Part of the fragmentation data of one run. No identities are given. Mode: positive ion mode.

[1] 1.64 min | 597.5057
mass = [172.9948,247.9356,451.4849,507.5013,519.4879,520.4894,528.4951,528.9977,537.4966,545.4927]
i = [17.6,14.9,20.2,21.1,54.3,16.2,100.0,37.9,31.9,25.6]

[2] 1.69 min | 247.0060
mass = [90.9039,143.0126,143.9841,153.8946,159.0074,168.9198,168.9913,171.9066,186.9274,187.0014]
i = [17.0,44.3,41.7,25.7,100.0,30.8,35.5,42.1,51.1,81.9]

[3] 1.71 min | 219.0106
mass = [99.0013,122.9866,125.9747,134.9587,140.9965,143.9341,143.9827,158.9562,159.0079,219.0101]
i = [5.1,7.8,13.0,6.2,19.1,9.6,34.0,5.3,100.0,10.3]

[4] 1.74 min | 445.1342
mass = [79.0184,139.0373,197.0458,251.0518,265.0671,283.0795,284.0795,445.1326]
i = [0.7,0.6,0.8,1.4,0.6,18.9,1.4,100.0]

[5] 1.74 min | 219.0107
mass = [79.0115,91.0533,140.9978,143.9840,145.9748,152.9664,158.9555,159.0073,163.9794,168.9465]
i = [5.4,6.3,29.8,80.2,11.7,12.9,21.9,100.0,5.7,9.2]

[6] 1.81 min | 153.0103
mass = [78.9960,79.0200,97.0080,101.0138,104.9978,108.9902,109.0093,123.0080,132.0152,140.9786]
i = [33.0,42.0,100.0,39.8,27.2,33.0,18.8,45.3,32.6,47.0]

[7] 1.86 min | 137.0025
mass = [77.0001,77.9867,86.0022,86.9923,95.0089,95.9979,102.9516,104.0138,116.0053,120.9608]
i = [6.8,27.0,26.2,74.2,100.0,81.2,4.2,61.5,24.1,9.4]

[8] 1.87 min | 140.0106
mass = [80.9905,89.9997,90.9854,96.9861,97.0058,99.0034,110.0011,122.9732,124.9665,125.9745]
i = [45.1,14.4,13.5,15.1,74.6,100.0,14.0,19.3,38.4,24.0]

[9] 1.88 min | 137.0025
mass = [77.9858,86.0037,86.9928,95.0108,95.9984,102.9527,104.0143,108.0096,116.0059,125.0101]
i = [24.2,21.4,76.9,100.0,72.2,8.1,23.8,9.8,14.9,12.4]

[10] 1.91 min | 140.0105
mass = [78.9954,80.9932,94.9777,95.9620,97.0073,99.0034,105.9648,117.0123,124.9653,125.9742]
i = [41.6,11.2,14.3,12.3,100.0,73.2,12.2,17.2,58.6,15.3]

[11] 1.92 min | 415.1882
mass = [130.0669,146.0621,148.0409,158.0615,176.0734,208.0972,252.1241,270.1358,353.1511,415.1867]
i = [14.0,8.4,25.1,7.3,8.0,17.1,7.8,6.3,9.2,100.0]

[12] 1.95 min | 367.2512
mass = [144.0812,158.0990,170.1008,172.0758,184.1146,212.1066,213.1142,239.1499,309.1990,367.2506]
i = [14.2,13.0,22.3,22.4,27.4,27.3,12.2,11.3,68.8,100.0]

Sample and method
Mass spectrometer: Maxis II HD Bruker q-TOF
Study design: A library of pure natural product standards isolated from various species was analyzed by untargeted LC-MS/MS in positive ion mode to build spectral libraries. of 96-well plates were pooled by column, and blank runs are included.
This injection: run type: standard
Dataset: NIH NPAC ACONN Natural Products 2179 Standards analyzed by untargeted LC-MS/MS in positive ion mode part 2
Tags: Standards, Natural Products, NIH, Spectral libraries, Pure compounds
